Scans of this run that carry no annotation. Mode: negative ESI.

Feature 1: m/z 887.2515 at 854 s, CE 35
**large, 30-100%** 383.0810; 725.1723; 544.9201
**medium, 5-30%** 683.0801; 645.2061; 605.2201; 681.8585

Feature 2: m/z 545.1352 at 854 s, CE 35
**large, 30-100%** 412.9918; 343.1208
**medium, 5-30%** 528.9890; 501.4842; 511.0544; 399.0437; 449.3916
**small, 0-5%** 205.1276; 369.2913; 415.2159

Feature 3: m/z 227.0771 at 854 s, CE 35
**large, 30-100%** 181.0780
**small, 0-5%** 128.9845

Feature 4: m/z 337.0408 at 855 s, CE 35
**large, 30-100%** 277.1810
**small, 0-5%** 157.1437; 174.0952; 115.0140; 112.9446; 203.0497; 174.9877

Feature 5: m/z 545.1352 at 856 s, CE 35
**large, 30-100%** 413.1213; 343.1491; 203.0025; 529.2160
**medium, 5-30%** 304.9572; 204.0238; 204.9718; 375.1139; 449.4647; 415.0975

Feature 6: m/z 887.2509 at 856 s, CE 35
**large, 30-100%** 645.4063; 683.4549; 843.3497; 639.1491; 681.1645; 643.3613
**medium, 5-30%** 665.2363; 519.4651; 383.1232; 459.2480

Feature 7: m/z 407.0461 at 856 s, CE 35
**large, 30-100%** 204.0182; 390.0987; 203.1022; 259.2287
**medium, 5-30%** 389.1405; 233.2628; 288.3213; 370.1509; 371.1649; 308.2077

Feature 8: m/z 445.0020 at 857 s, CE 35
**large, 30-100%** 203.0090
**small, 0-5%** 241.0161

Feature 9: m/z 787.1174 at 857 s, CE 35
**large, 30-100%** 445.2254
**medium, 5-30%** 639.3946; 315.2128; 769.2048; 409.2546; 583.4203; 427.2155; 768.3710; 550.2313; 698.8011

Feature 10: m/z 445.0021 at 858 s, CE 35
**large, 30-100%** 202.9792
**small, 0-5%** 241.0523

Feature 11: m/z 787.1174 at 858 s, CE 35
**large, 30-100%** 445.0212
**medium, 5-30%** 427.1177; 582.0441; 626.6826; 769.2880; 295.1671
**small, 0-5%** 545.3154; 311.2065; 509.0280; 564.6671

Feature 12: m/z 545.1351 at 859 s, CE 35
**large, 30-100%** 413.0950; 203.0598; 205.1566
**medium, 5-30%** 503.2747; 343.2418; 467.0999; 481.4649; 357.0353
**small, 0-5%** 449.4577; 370.9518

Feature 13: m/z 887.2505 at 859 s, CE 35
**large, 30-100%** 645.2869; 869.3478; 689.4473; 799.7001
**medium, 5-30%** 383.1442; 338.8671; 752.9200; 843.5284; 621.2718

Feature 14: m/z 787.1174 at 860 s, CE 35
**large, 30-100%** 445.0184; 427.0007
**medium, 5-30%** 501.0460; 241.0653; 545.3475; 698.1990; 583.3715; 399.1019; 757.6747; 706.9291

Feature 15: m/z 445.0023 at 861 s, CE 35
**large, 30-100%** 203.0058
**small, 0-5%** 240.9597; 426.9155

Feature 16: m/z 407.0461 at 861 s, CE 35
**large, 30-100%** 203.0338; 389.3088; 248.2138
**medium, 5-30%** 277.0638; 204.1412; 258.9866; 346.1898; 242.0521; 334.2563; 291.2626

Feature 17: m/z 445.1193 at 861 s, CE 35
**large, 30-100%** 202.9505
**small, 0-5%** 241.0357

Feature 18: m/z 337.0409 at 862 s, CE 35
**large, 30-100%** 277.1719
**small, 0-5%** 174.1506; 115.0323; 203.0379; 319.2677; 157.0732; 275.1055

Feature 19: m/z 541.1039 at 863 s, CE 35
**large, 30-100%** 360.1017; 378.9241; 199.1572; 503.3516; 411.3557; 333.1117; 463.4464; 369.1147; 439.1428

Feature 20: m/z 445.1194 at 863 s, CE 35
**large, 30-100%** 202.9885
**small, 0-5%** 427.0742

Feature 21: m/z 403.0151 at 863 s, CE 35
**large, 30-100%** 287.0206; 359.2075; 256.8524
**medium, 5-30%** 315.0080; 268.9453; 385.0354; 341.1207; 186.8030; 203.0789; 243.2161

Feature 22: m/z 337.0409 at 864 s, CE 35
**large, 30-100%** 277.1135
**small, 0-5%** 319.2191; 114.8707; 174.0165; 157.0363; 202.9564; 174.9996; 307.2607; 198.9614; 168.9982

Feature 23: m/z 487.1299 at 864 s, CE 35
**large, 30-100%** 144.9939; 407.2148
**medium, 5-30%** 443.0620; 283.0104; 469.1159; 389.0139; 354.1237; 287.2799; 306.9497; 383.2509

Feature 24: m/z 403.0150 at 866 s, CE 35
**large, 30-100%** 287.0799; 256.8084; 385.0866; 186.9441; 359.1357; 315.0789; 269.1405; 297.1580
**medium, 5-30%** 155.0721; 243.1019

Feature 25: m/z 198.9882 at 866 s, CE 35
**large, 30-100%** 154.9097

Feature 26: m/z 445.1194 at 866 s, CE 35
**large, 30-100%** 202.9667
**medium, 5-30%** 341.0063; 427.0041
**small, 0-5%** 240.9496; 382.9417; 238.9869; 221.0142; 199.1090; 194.9059; 399.0761

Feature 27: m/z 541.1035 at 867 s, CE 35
**large, 30-100%** 199.0117
**medium, 5-30%** 155.0099

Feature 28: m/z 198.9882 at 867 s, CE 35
**large, 30-100%** 154.9006

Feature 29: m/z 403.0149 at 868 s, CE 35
**large, 30-100%** 315.2553; 248.8585; 199.0498; 247.2802; 154.9025
**medium, 5-30%** 312.7902; 187.0429; 296.9966; 287.2696; 226.9447

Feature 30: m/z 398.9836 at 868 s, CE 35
**large, 30-100%** 198.8803
**medium, 5-30%** 311.0344; 354.9461; 154.9104; 239.1940; 293.1752
**small, 0-5%** 172.8733; 203.0676; 381.2421; 328.0701

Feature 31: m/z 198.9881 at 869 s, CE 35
**large, 30-100%** 154.8805

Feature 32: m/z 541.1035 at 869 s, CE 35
**large, 30-100%** 198.9300; 200.0085
**small, 0-5%** 155.9505; 154.9233; 438.1595; 350.0638; 341.9688

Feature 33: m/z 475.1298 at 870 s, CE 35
**large, 30-100%** 430.9996
**medium, 5-30%** 387.0108; 133.0570; 395.3398; 457.3214; 275.1939; 341.0966; 236.9591
**small, 0-5%** 413.1069; 385.3901

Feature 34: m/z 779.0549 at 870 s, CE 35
**large, 30-100%** 437.1566; 392.9586
**medium, 5-30%** 617.3024; 453.9927; 578.8271; 761.0368; 737.5895; 461.1017; 236.9149; 606.3160

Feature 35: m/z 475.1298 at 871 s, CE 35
**large, 30-100%** 430.9472
**medium, 5-30%** 386.8819; 132.9617; 385.2467
**small, 0-5%** 345.1989; 429.3728; 395.1189; 439.3340; 317.1127; 301.2639

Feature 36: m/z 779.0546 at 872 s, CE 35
**large, 30-100%** 437.0568
**medium, 5-30%** 535.1193; 393.3657; 705.4234; 375.2730; 605.2195; 453.0611; 533.8644; 737.5046; 643.2697

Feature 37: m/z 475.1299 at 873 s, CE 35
**large, 30-100%** 430.8340
**medium, 5-30%** 237.0436; 386.9920; 341.1319; 385.1953
**small, 0-5%** 371.2824; 275.1390; 455.3880; 353.2302; 313.2266

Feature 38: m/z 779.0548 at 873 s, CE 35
**large, 30-100%** 747.2599; 734.9899; 436.9847
**medium, 5-30%** 643.5553; 393.0342; 547.4992; 359.2782

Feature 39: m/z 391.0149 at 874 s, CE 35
**large, 30-100%** 198.9641
**medium, 5-30%** 155.0261; 373.0468; 190.9893; 257.0595; 287.1508; 302.8901; 275.0505
**small, 0-5%** 329.0154; 272.9922

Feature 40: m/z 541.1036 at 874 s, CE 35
**large, 30-100%** 198.9603; 200.9922
**medium, 5-30%** 199.9671; 445.1096; 156.8834; 299.0623
**small, 0-5%** 350.7079; 154.8855; 343.0886; 408.8467

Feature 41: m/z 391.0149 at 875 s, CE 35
**large, 30-100%** 199.0028; 154.8841; 191.0365
**medium, 5-30%** 373.1277; 256.9958; 286.9868; 303.2133
**small, 0-5%** 301.0622; 232.9862; 330.8333

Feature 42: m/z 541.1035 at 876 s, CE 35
**large, 30-100%** 198.9970; 444.9517; 200.0432; 200.9993
**medium, 5-30%** 154.9632; 157.1336; 455.1010
**small, 0-5%** 321.2473; 499.1208; 407.2068

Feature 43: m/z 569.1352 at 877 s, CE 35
**large, 30-100%** 327.2814; 388.8381
**medium, 5-30%** 524.9567; 283.2518; 286.7818; 326.2135; 199.0863; 407.0566; 551.3240

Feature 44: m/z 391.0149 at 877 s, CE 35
**large, 30-100%** 199.0060; 191.0145
**medium, 5-30%** 154.9816; 287.0023; 257.0712
**small, 0-5%** 373.1700; 303.0793; 273.0098; 329.1389; 286.2742

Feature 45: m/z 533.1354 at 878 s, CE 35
**large, 30-100%** 401.3421; 381.0226; 442.7332; 307.0922

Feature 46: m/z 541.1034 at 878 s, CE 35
**large, 30-100%** 198.9843; 445.0594; 200.9979; 200.0737
**medium, 5-30%** 350.8409; 155.0829
**small, 0-5%** 343.0960; 454.9280; 525.0876; 368.9187

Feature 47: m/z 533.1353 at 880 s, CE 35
**large, 30-100%** 489.0241; 435.0970
**medium, 5-30%** 516.0761; 332.9503; 340.8936; 496.8127

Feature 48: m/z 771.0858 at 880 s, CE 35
**large, 30-100%** 429.1547
**medium, 5-30%** 578.7663; 339.2631; 673.1870; 255.0843
**small, 0-5%** 396.3287; 621.5137; 682.7274; 236.8212

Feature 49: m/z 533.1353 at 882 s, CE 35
**large, 30-100%** 515.1292

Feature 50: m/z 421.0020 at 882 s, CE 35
**large, 30-100%** 190.9744
**small, 0-5%** 220.9262; 173.0116; 377.0515; 403.0337

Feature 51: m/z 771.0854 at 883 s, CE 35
**large, 30-100%** 429.0385
**medium, 5-30%** 349.1502; 397.1884; 411.1266; 571.0888; 475.2830; 673.1498; 338.8342
**small, 0-5%** 427.1016; 295.1129

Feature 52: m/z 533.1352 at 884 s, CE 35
**large, 30-100%** 435.8478; 516.9871; 342.0999; 487.9130
**medium, 5-30%** 430.3384; 490.1664; 359.0680; 403.1604; 354.1080; 254.0666

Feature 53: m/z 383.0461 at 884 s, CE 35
**large, 30-100%** 365.0197; 295.0587; 347.3494; 363.9946; 340.8193; 349.2944; 206.9522; 339.0693; 321.3112
**medium, 5-30%** 217.9898

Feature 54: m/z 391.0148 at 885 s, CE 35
**large, 30-100%** 217.0922; 191.0016; 192.0649
**medium, 5-30%** 348.0430; 199.9615; 218.0567; 346.0999; 291.1419
**small, 0-5%** 156.1082; 111.9212

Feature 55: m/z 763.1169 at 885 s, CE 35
**large, 30-100%** 744.9922; 421.1757; 691.4062; 665.1302
**medium, 5-30%** 570.7233

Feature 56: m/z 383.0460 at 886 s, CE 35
**large, 30-100%** 339.0743; 349.1993; 207.1370; 253.0875; 347.0055; 341.3613; 365.0315; 155.1646
**medium, 5-30%** 266.8040; 198.9615

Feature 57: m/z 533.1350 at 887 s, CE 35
**large, 30-100%** 436.0499; 341.8253
**medium, 5-30%** 516.2446; 447.1303
**small, 0-5%** 417.7725; 237.0334; 253.8791; 489.9604

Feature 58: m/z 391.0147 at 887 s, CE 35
**large, 30-100%** 217.0573; 190.9941; 192.0169; 348.1385; 217.9768; 303.9584; 200.0301; 329.9476
**medium, 5-30%** 346.1320; 345.3552

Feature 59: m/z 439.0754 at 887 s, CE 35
**large, 30-100%** 334.9695; 238.9849; 419.9416; 341.3817; 333.0260; 259.0342; 334.2389; 421.1129; 277.0351
**medium, 5-30%** 231.1263

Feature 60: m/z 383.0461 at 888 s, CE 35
**large, 30-100%** 285.0549; 341.0377; 320.8500; 323.2201
**medium, 5-30%** 191.0286; 347.0027; 340.2999; 310.8815; 216.9634; 365.2564

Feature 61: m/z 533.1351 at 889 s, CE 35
**large, 30-100%** 435.9554
**medium, 5-30%** 341.9247; 400.0104
**small, 0-5%** 402.1611; 359.7717; 403.6924; 367.1064; 341.0060; 238.0130; 334.3469

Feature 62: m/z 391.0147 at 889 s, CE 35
**large, 30-100%** 191.0511; 217.0388; 199.9125; 192.0552; 218.1322
**medium, 5-30%** 110.8834; 198.8680; 348.0974; 303.8463; 260.0182

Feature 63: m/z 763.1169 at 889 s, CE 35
**large, 30-100%** 571.0212; 421.0341; 405.0102; 423.3596; 499.3763

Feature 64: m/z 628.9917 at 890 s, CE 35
**large, 30-100%** 437.1144; 585.3049
**medium, 5-30%** 286.8715; 452.4659; 454.4457; 480.7566; 419.3261; 439.2744
**small, 0-5%** 410.9780; 525.1096

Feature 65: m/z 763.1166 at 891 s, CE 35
**large, 30-100%** 571.1290; 719.4872; 421.2125; 627.9590
**medium, 5-30%** 478.5472; 559.2877; 411.1598

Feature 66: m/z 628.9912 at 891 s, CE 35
**large, 30-100%** 436.9675
**medium, 5-30%** 436.0455; 585.2629; 418.8162; 332.9426; 399.3209
**small, 0-5%** 309.1568; 480.8789; 610.2864; 525.6298

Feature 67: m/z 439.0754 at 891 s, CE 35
**large, 30-100%** 335.0083; 421.0769; 333.9846
**medium, 5-30%** 332.9006; 419.8547; 316.9880; 315.9777; 308.6970; 258.8918; 238.0406

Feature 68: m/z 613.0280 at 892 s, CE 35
**large, 30-100%** 421.1238
**medium, 5-30%** 420.4611; 403.0095
**small, 0-5%** 326.0272; 317.3080; 298.7705; 449.1269

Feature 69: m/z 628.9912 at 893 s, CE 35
**large, 30-100%** 437.0608
**medium, 5-30%** 242.1582; 584.0560; 515.0511; 271.9755; 434.1443; 315.0883
**small, 0-5%** 437.8904; 524.9927; 511.3059

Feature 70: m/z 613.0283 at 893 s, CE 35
**large, 30-100%** 421.0498
**medium, 5-30%** 403.0551
**small, 0-5%** 317.1569; 515.4232; 512.0927

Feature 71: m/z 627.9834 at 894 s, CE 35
**large, 30-100%** 436.2229; 438.0913
**medium, 5-30%** 537.9167; 269.1536; 506.8959; 583.7210; 286.0881

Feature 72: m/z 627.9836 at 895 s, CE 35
**large, 30-100%** 435.9047; 437.7553; 438.5082; 306.3445; 610.0046
**medium, 5-30%** 537.1405; 552.9183; 583.2021; 395.3333

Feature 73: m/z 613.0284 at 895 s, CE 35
**large, 30-100%** 421.0963
**small, 0-5%** 402.9246; 316.9675; 515.2905; 272.7000

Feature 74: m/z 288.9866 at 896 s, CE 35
**large, 30-100%** 190.9991

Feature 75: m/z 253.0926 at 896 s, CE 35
**large, 30-100%** 207.0919
**medium, 5-30%** 235.0730; 225.1335; 181.0868; 171.1539
**small, 0-5%** 165.1056; 160.9414; 208.8380

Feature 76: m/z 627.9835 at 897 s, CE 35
**large, 30-100%** 569.6988; 438.2322; 273.1115; 409.9762; 511.1811; 233.1487; 436.0886; 584.2959; 435.4352; 227.1438

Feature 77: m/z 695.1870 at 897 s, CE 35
**large, 30-100%** 625.2601; 503.0739; 556.8869
**medium, 5-30%** 465.1188; 458.7018; 597.4335

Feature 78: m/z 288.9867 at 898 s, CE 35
**large, 30-100%** 191.0377

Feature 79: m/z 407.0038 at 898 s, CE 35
**large, 30-100%** 303.0489; 389.0643
**medium, 5-30%** 232.9777; 275.0355
**small, 0-5%** 199.0295; 285.0157; 371.0998; 346.9961; 344.9990; 242.9461

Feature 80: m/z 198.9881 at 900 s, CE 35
**large, 30-100%** 154.9470

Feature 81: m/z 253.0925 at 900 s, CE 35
**large, 30-100%** 207.1426
**medium, 5-30%** 128.9474; 119.0683
**small, 0-5%** 169.1279; 128.0818; 181.1551

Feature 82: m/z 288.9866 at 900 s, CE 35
**large, 30-100%** 190.9679

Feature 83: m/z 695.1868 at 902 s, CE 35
**large, 30-100%** 503.0873; 446.6762; 514.9439; 608.7698
**medium, 5-30%** 494.9946; 596.7406; 465.2675; 487.9728

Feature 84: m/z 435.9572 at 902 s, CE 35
**large, 30-100%** 332.0845; 418.0557; 257.9905; 301.8311; 391.9801
**medium, 5-30%** 345.8213; 199.8795; 331.3593; 417.3558; 287.9487

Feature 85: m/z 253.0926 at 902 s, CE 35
**large, 30-100%** 207.1436
**medium, 5-30%** 235.1666; 209.1037
**small, 0-5%** 181.0528; 202.1271; 163.0939; 223.0793; 153.1712; 136.8651; 161.0301

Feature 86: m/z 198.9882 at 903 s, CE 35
**large, 30-100%** 154.9928

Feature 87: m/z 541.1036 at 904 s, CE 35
**large, 30-100%** 199.0396
**medium, 5-30%** 154.9333
**small, 0-5%** 348.9368; 468.7799; 523.1439

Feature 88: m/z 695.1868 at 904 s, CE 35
**large, 30-100%** 502.9626; 515.1614; 352.8252; 652.2566
**medium, 5-30%** 597.1379; 459.3206; 489.0050; 579.3254; 676.8199; 465.2182

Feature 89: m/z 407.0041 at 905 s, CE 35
**large, 30-100%** 303.0766; 389.0648
**medium, 5-30%** 232.9781; 275.0089
**small, 0-5%** 285.0515; 199.0831; 371.0132; 190.9435; 189.0052; 329.0244

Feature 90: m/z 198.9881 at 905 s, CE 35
**large, 30-100%** 154.9551

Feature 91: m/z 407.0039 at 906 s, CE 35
**large, 30-100%** 303.0463; 389.0753
**medium, 5-30%** 233.0435; 275.0542
**small, 0-5%** 199.0102; 285.1411; 371.0170; 242.9174; 189.0527; 190.9986

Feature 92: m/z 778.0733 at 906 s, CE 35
**large, 30-100%** 586.1769; 435.4896; 436.0947; 331.9119
**medium, 5-30%** 417.8944
**small, 0-5%** 539.5668; 514.2859

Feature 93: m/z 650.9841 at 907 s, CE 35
**large, 30-100%** 459.0240
**small, 0-5%** 516.1349

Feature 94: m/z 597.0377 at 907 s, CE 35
**large, 30-100%** 407.1593
**medium, 5-30%** 495.3341; 482.5726; 405.0527; 501.2056; 328.1184; 240.9479

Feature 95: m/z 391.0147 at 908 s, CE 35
**large, 30-100%** 217.1262; 190.9660
**medium, 5-30%** 216.0201; 198.9771; 373.2155
**small, 0-5%** 344.0896; 192.0748; 154.9931; 259.1401; 197.0598

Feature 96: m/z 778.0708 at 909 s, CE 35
**large, 30-100%** 586.1830; 436.0057
**small, 0-5%** 663.8808; 481.9243; 685.2668

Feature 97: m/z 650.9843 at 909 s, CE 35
**large, 30-100%** 459.0584
**small, 0-5%** 633.3605

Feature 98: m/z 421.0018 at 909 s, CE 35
**large, 30-100%** 190.9904; 191.9803
**medium, 5-30%** 404.1092
**small, 0-5%** 317.9206; 316.7620; 378.8751; 174.1219

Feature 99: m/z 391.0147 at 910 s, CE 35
**large, 30-100%** 217.0921; 191.0074
**medium, 5-30%** 216.0229; 373.1931; 199.0510
**small, 0-5%** 259.0747; 110.9349; 372.3078; 155.0526; 344.1535

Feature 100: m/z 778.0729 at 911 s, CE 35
**large, 30-100%** 586.2009; 435.9689
**medium, 5-30%** 452.0416; 435.0667; 759.9761; 621.1608; 418.0236
**small, 0-5%** 421.1557; 603.4659; 258.1250

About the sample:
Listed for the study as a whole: Petroselinum crispum, blank sample
Instrument: LTQ-FT (Thermo Fisher Scientific)
Sample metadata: tissue: root; cultivar: Paramount; treatment: cultivation shelf grown, 15N labeled; organism: Petroselinum crispum
Data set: LC-MS analysis of parsley
Accession: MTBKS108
